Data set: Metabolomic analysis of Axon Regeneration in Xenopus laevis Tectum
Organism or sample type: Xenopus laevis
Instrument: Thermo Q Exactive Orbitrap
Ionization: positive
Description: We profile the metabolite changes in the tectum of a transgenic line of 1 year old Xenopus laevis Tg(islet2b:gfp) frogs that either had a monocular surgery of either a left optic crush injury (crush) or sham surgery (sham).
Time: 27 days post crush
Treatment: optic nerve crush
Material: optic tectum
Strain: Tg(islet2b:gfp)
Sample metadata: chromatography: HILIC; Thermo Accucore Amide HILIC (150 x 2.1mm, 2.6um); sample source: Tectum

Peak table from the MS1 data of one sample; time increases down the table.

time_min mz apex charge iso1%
1.32 132.0029 5.6e5 - -
1.32 273.1664 5.5e5 1 10
1.32 277.1040 5.5e5 - -
1.32 393.2847 5.5e5 1 20
1.32 346.3094 5.4e5 1 28
1.32 87.0920 5.3e5 - -
1.32 81.0452 5.2e5 - -
1.32 118.1226 5.1e5 - -
1.32 409.1821 5.0e5 1 22
1.32 597.3381 4.9e5 - -
1.32 610.3697 4.9e5 1 29
1.32 212.1486 4.9e5 - -
1.32 121.0161 4.8e5 - -
1.32 702.4978 4.8e5 1 40
1.32 658.4715 4.6e5 1 42
1.32 118.0862 4.6e5 - -
1.32 532.3827 4.3e5 - -
1.32 631.2991 4.3e5 - -
1.32 746.5239 4.2e5 - -
1.32 277.1132 4.2e5 1 21
1.32 123.0790 4.1e5 - -
1.32 488.3566 4.1e5 1 33
1.32 553.3120 4.0e5 1 33
1.32 453.2081 3.9e5 1 19
1.32 654.3958 3.9e5 1 41
1.32 206.0822 3.8e5 - -
1.32 790.5502 3.7e5 1 39
1.32 228.2680 3.7e5 - -
1.32 318.2782 3.6e5 1 30
1.32 326.3771 3.5e5 - -
1.32 444.3303 3.4e5 - -
1.32 587.2730 3.3e5 1 27
1.32 125.1072 3.3e5 - -
1.32 239.1481 3.3e5 - -
1.32 723.4270 3.3e5 1 51
1.32 153.1383 3.2e5 - -
1.32 614.4456 3.1e5 1 31
1.32 195.1222 3.1e5 - -
1.32 69.0453 3.1e5 - -
1.32 432.2367 3.0e5 1 20
1.32 312.2886 3.0e5 - -
1.32 340.3200 3.0e5 1 20
1.32 155.1441 3.0e5 - -
1.32 449.2858 3.0e5 - -
1.32 834.5759 2.9e5 1 42
1.32 493.3120 2.9e5 1 26
1.32 522.3177 2.9e5 1 33
1.32 460.2678 2.8e5 1 31
1.32 116.1070 2.8e5 - -
1.32 482.4035 2.8e5 1 21
1.32 314.3043 2.7e5 1 24
1.32 698.4219 2.7e5 1 41
1.32 102.1279 2.7e5 - -
1.32 139.1226 2.6e5 - -
1.32 100.1123 2.6e5 - -
1.32 635.3746 2.6e5 - -
1.32 270.2783 2.6e5 - -
1.32 348.3249 2.6e5 1 24
1.32 132.1017 2.5e5 - -
1.32 478.2914 2.5e5 1 34
1.32 664.4611 2.5e5 - -
1.32 208.1174 2.5e5 - -
1.32 430.2423 2.5e5 1 42
1.32 233.0779 2.5e5 - -
1.32 537.3382 2.5e5 - -
1.32 685.3904 2.4e5 1 29
1.32 119.1178 2.4e5 - -
1.32 483.1641 2.4e5 1 44
1.32 141.1382 2.3e5 - -
1.32 527.2731 2.3e5 1 33
1.32 337.1453 2.3e5 - -
1.32 368.3512 2.1e5 1 36
1.32 453.1659 2.1e5 - -
1.32 483.2469 2.1e5 - -
1.32 242.2835 2.1e5 - -
1.32 324.1501 2.0e5 - -
1.32 541.2605 2.0e5 - -
1.32 878.6020 1.9e5 - -
1.32 708.4872 1.9e5 1 44
1.32 874.5704 1.9e5 - -
1.32 570.4194 1.9e5 - -
1.32 285.3271 1.9e5 - -
1.32 786.5181 1.8e5 1 42
1.32 438.3776 1.8e5 1 37
1.32 173.0780 1.8e5 - -
1.32 774.5548 1.8e5 1 31
1.32 123.0552 1.7e5 - -
1.32 121.9743 1.7e5 - -
1.32 443.3328 1.7e5 - -
1.32 526.4298 1.7e5 1 38
1.32 479.3579 1.7e5 - -
1.32 342.1007 1.7e5 - -
1.32 581.3641 1.7e5 - -
1.32 918.5969 1.6e5 1 57
1.32 331.2080 1.6e5 - -
1.32 477.3420 1.6e5 - -
1.32 352.1812 1.6e5 - -
1.32 570.4556 1.5e5 - -
1.32 371.0911 1.5e5 - -
1.32 424.3619 1.5e5 - -
1.32 368.4239 1.5e5 - -
1.32 240.1798 1.5e5 - -
1.32 545.2439 1.5e5 - -
1.32 812.4823 1.5e5 - -
1.32 680.4781 1.5e5 1 45
1.32 818.5809 1.4e5 - -
1.32 568.3404 1.4e5 - -
1.32 498.3984 1.4e5 - -
1.32 830.5450 1.4e5 - -
1.32 394.3515 1.4e5 - -
1.32 173.1069 1.4e5 - -
1.32 564.3572 1.4e5 - -
1.32 591.3486 1.4e5 - -
1.32 111.0917 1.4e5 - -
1.32 399.2494 1.4e5 - -
1.32 366.2911 1.4e5 - -
1.32 729.4163 1.4e5 - -
1.32 251.1845 1.4e5 - -
1.32 268.2110 1.4e5 - -
1.32 707.4528 1.3e5 - -
1.32 302.2833 1.3e5 - -
1.32 547.3589 1.3e5 - -
1.32 547.3226 1.3e5 - -
1.32 512.4142 1.3e5 - -
1.32 763.3774 1.3e5 - -
1.32 773.4428 1.3e5 - -
1.32 374.3406 1.3e5 - -
1.32 465.2598 1.3e5 - -
1.32 615.3251 1.3e5 - -
1.32 215.1249 1.3e5 - -
1.32 922.6282 1.3e5 1 67
1.32 680.4043 1.3e5 - -
1.32 567.3470 1.3e5 - -
1.32 686.5028 1.3e5 - -
1.32 707.4319 1.3e5 - -
1.32 82.0530 1.3e5 - -
1.32 751.4787 1.3e5 - -
1.32 768.4564 1.3e5 - -
1.32 585.2862 1.3e5 - -
1.32 468.3881 1.2e5 - -
1.32 366.3201 1.2e5 - -
1.32 556.4401 1.2e5 - -
1.32 108.0809 1.2e5 - -
1.32 114.1277 1.2e5 - -
1.32 503.3330 1.2e5 - -
1.32 160.1328 1.2e5 - -
1.32 299.3049 1.2e5 - -
1.32 619.4008 1.2e5 - -
1.32 449.3472 1.2e5 - -
1.32 90.9770 1.1e5 - -
1.32 633.2958 1.1e5 - -
1.32 91.0544 1.1e5 - -
1.32 742.4924 1.1e5 - -
1.32 312.3615 1.1e5 - -
1.32 400.3044 1.1e5 - -
1.32 659.5813 1.1e5 1 57
1.32 188.1641 1.1e5 - -
1.32 410.3464 1.1e5 - -
1.32 94.0654 1.1e5 - -
1.32 795.4837 1.1e5 - -
1.32 720.3543 1.1e5 - -
1.32 677.3218 1.1e5 - -
1.32 218.1075 1.1e5 - -
1.32 106.0653 1.1e5 - -
1.32 528.4090 1.1e5 - -
1.32 270.3146 1.1e5 - -
1.32 193.1808 1.1e5 - -
1.32 676.3286 1.1e5 - -
1.32 101.1076 1.1e5 - -
1.32 608.3828 1.0e5 - -
1.32 299.1204 1.0e5 - -
1.32 642.3675 1.0e5 - -
1.32 405.2599 1.0e5 - -
1.32 220.0897 1.0e5 - -
1.32 614.4818 1.0e5 - -
1.32 219.0945 1.0e5 - -
1.32 439.2209 1.0e5 - -
1.32 642.4766 1.0e5 - -
1.32 127.1228 9.9e4 - -
1.32 856.5083 9.9e4 - -
1.32 625.3902 9.9e4 - -
1.32 174.1484 9.8e4 - -
1.32 130.1588 9.8e4 - -
1.32 158.1536 9.8e4 - -
1.32 851.4738 9.7e4 - -
1.32 600.4659 9.7e4 - -
1.32 401.2860 9.7e4 - -
1.32 380.3358 9.6e4 - -
1.32 542.4245 9.5e4 - -
1.32 721.3480 9.5e4 - -
1.32 526.3932 9.5e4 - -
1.32 370.3669 9.4e4 - -
1.32 679.4368 9.4e4 - -
1.32 71.0820 9.3e4 - -
1.32 399.3068 9.3e4 - -
1.32 200.2003 9.3e4 - -
1.32 752.5127 9.3e4 - -
1.32 86.0953 9.2e4 - -
1.32 445.3120 9.2e4 - -
1.32 489.3172 9.1e4 - -
1.32 172.1691 9.1e4 - -
1.32 519.3279 9.1e4 - -
1.32 440.3567 9.1e4 - -
1.32 422.3192 9.0e4 - -
1.32 220.0791 8.9e4 - -
1.32 659.3510 8.9e4 - -
1.32 347.1664 8.8e4 - -
1.32 405.0520 8.8e4 - -
1.32 434.2656 8.8e4 - -
1.32 122.0964 8.7e4 - -
1.32 97.0763 8.7e4 - -
1.32 231.1266 8.6e4 - -
1.32 116.1434 8.5e4 - -
1.32 120.0807 8.4e4 - -
1.32 371.2756 8.3e4 - -
1.32 461.2855 8.2e4 - -
1.32 303.1405 8.2e4 - -
1.32 505.3121 8.2e4 - -
1.32 258.2783 8.1e4 - -
1.32 495.0888 8.0e4 - -
1.32 428.2475 8.0e4 - -
1.32 900.5342 8.0e4 - -
1.32 703.3772 8.0e4 - -
1.32 97.0399 7.9e4 - -
1.32 308.2421 7.9e4 - -
1.32 577.3695 7.9e4 - -
1.32 283.1742 7.8e4 - -
1.32 807.4031 7.8e4 - -
1.32 396.3307 7.6e4 - -
1.32 698.4662 7.6e4 - -
1.32 966.6532 7.4e4 - -
1.32 134.0791 7.4e4 - -
1.32 586.4508 7.4e4 - -
1.32 272.2939 7.2e4 - -
1.32 839.5304 7.2e4 - -
1.32 554.4247 7.2e4 - -
1.32 883.5362 7.1e4 - -
1.37 196.2054 1.2e5 - -
1.37 106.0864 8.4e4 - -
1.55 198.0971 3.9e5 - -
1.55 215.1247 9.2e4 - -
1.55 206.0821 7.7e4 - -
1.56 429.2792 7.7e4 - -
1.62 263.0880 7.0e5 1 17
1.62 365.1560 6.8e5 1 14
1.62 256.1746 6.8e5 1 10
1.62 349.1820 6.8e5 1 14
1.62 393.2081 6.7e5 1 19
1.62 481.2603 6.4e5 1 23
1.62 217.1040 6.2e5 1 8
1.62 318.2911 5.9e5 1 15
1.62 353.1441 5.7e5 1 21
1.62 95.0607 5.6e5 - -
1.62 532.3826 5.4e5 1 24
1.62 233.2005 5.4e5 1 18
1.62 541.2602 5.3e5 1 22
1.62 560.3258 5.3e5 1 30
1.62 321.1299 5.1e5 1 12
1.62 87.1002 5.0e5 - -
1.62 342.3355 4.9e5 1 20
1.62 604.3517 4.7e5 1 29
1.62 610.3697 4.6e5 1 33
1.62 576.4086 4.4e5 1 34
1.62 620.4346 3.9e5 1 37
1.62 273.1663 3.9e5 1 13
1.62 566.3436 3.8e5 1 36
1.62 346.3092 3.8e5 1 25
1.62 118.1226 3.8e5 - -
1.62 488.3565 3.7e5 1 25
1.62 118.0862 3.6e5 1 4
1.62 516.2999 3.3e5 1 31
1.62 203.1749 3.1e5 - -
1.62 125.1072 3.1e5 - -
1.62 277.1039 2.9e5 - -
1.62 522.3175 2.9e5 1 27
1.62 69.0453 2.9e5 - -
1.62 81.0452 2.9e5 - -
1.62 277.1131 2.8e5 1 19
1.62 180.0585 2.8e5 - -
1.62 664.4607 2.7e5 1 44
1.62 631.2990 2.6e5 1 23
1.62 133.0758 2.6e5 - -
1.62 698.4218 2.6e5 1 35
1.62 324.1501 2.6e5 1 15
1.62 318.2781 2.5e5 1 18
1.62 326.3770 2.5e5 1 18
1.62 228.2679 2.5e5 1 19
1.62 212.1486 2.4e5 - -
1.62 123.0790 2.3e5 - -
1.62 597.3379 2.3e5 1 41
1.62 553.3118 2.3e5 1 38
1.62 132.1017 2.3e5 - -
1.62 565.2812 2.3e5 1 32
1.62 328.2318 2.2e5 1 16
1.62 641.3639 2.0e5 1 37
1.62 421.3158 2.0e5 1 26
1.62 314.3043 2.0e5 1 18
1.62 393.2845 2.0e5 1 26
1.62 521.2552 2.0e5 1 20
1.62 242.2834 2.0e5 - -
1.62 155.1441 2.0e5 - -
1.62 587.2729 2.0e5 1 29
1.62 100.1123 2.0e5 - -
1.62 296.2937 1.9e5 - -
1.62 614.4455 1.9e5 - -
1.62 270.2783 1.9e5 - -
1.62 312.2885 1.9e5 - -
1.62 368.3511 1.8e5 - -
1.62 581.2551 1.8e5 1 31
1.62 352.1812 1.8e5 1 23
1.62 708.4869 1.8e5 1 33
1.62 493.3119 1.8e5 1 35
1.62 153.1382 1.8e5 - -
1.62 675.3251 1.8e5 1 33
1.62 478.2914 1.8e5 1 27
1.62 543.2466 1.7e5 1 31
1.62 195.1221 1.7e5 - -
1.62 444.3303 1.7e5 1 33
1.62 340.3199 1.7e5 - -
1.62 116.1070 1.7e5 - -
1.62 472.2737 1.7e5 1 11
1.62 449.2857 1.7e5 1 20
1.62 144.9818 1.7e5 - -
1.62 509.2859 1.6e5 1 25
1.62 239.1480 1.6e5 - -
1.62 685.3902 1.6e5 1 31
1.62 208.1173 1.6e5 - -
1.62 348.3249 1.6e5 1 10
1.62 337.1451 1.6e5 - -
1.62 132.0029 1.6e5 - -
1.62 527.2730 1.6e5 1 25
1.62 625.2810 1.5e5 1 33
1.62 372.2579 1.5e5 - -
1.62 723.4271 1.5e5 - -
1.62 141.1383 1.5e5 - -
1.62 233.0779 1.4e5 - -
1.62 331.2079 1.4e5 - -
1.62 416.2839 1.4e5 - -
1.62 609.3073 1.3e5 1 32
1.62 742.4479 1.3e5 1 48
1.62 537.3380 1.3e5 1 36
1.62 655.3989 1.3e5 - -
1.62 483.2469 1.3e5 - -
1.62 81.9883 1.3e5 - -
1.62 537.2291 1.2e5 - -
1.62 440.4083 1.2e5 1 32
1.62 719.3509 1.2e5 1 45
1.62 313.3201 1.2e5 - -
1.62 460.3100 1.2e5 1 28
1.62 504.3362 1.2e5 1 15
1.62 398.2401 1.2e5 - -
1.62 460.2675 1.1e5 1 30
1.62 366.2910 1.1e5 - -
1.62 368.4238 1.1e5 - -
1.62 477.2290 1.1e5 - -
1.62 130.1588 1.1e5 - -
1.62 679.4007 1.1e5 - -
1.62 767.4535 1.1e5 1 38
1.62 240.1798 1.1e5 - -
1.62 119.1178 1.1e5 - -
1.62 313.1974 1.1e5 - -
1.62 371.0909 1.1e5 - -
1.62 338.2597 1.0e5 - -
1.62 374.3404 1.0e5 - -
1.62 703.5010 1.0e5 - -
1.62 270.3145 1.0e5 - -
1.62 512.4140 9.9e4 - -
1.62 571.2989 9.8e4 - -
1.62 656.3919 9.6e4 - -
1.62 811.4789 9.4e4 - -
1.62 615.3249 9.3e4 - -
1.62 285.2892 9.3e4 - -
1.62 173.0779 9.1e4 - -
1.62 438.3774 8.9e4 - -
1.62 581.3640 8.8e4 - -
1.62 465.2599 8.8e4 - -
1.62 330.3143 8.8e4 - -
1.62 121.9743 8.7e4 - -
1.62 499.2206 8.6e4 - -
1.62 786.4740 8.5e4 1 39
1.62 285.3270 8.3e4 - -
1.62 121.0162 8.2e4 - -
1.62 729.4163 8.1e4 - -
1.62 308.2420 8.1e4 - -
1.62 635.3750 7.9e4 - -
1.62 302.2833 7.9e4 - -
1.62 160.1328 7.9e4 - -
1.62 774.5548 7.7e4 - -
1.62 299.3050 7.7e4 - -
1.62 114.1277 7.7e4 - -
1.62 172.9793 7.6e4 - -
1.62 686.5026 7.5e4 - -
1.62 97.0763 7.5e4 - -
1.62 763.3770 7.5e4 - -
1.62 312.3614 7.5e4 - -
1.62 193.1808 7.5e4 - -
1.62 468.3880 7.5e4 - -
1.62 659.3513 7.4e4 - -
1.62 91.0544 7.4e4 - -
1.62 449.3472 7.3e4 - -
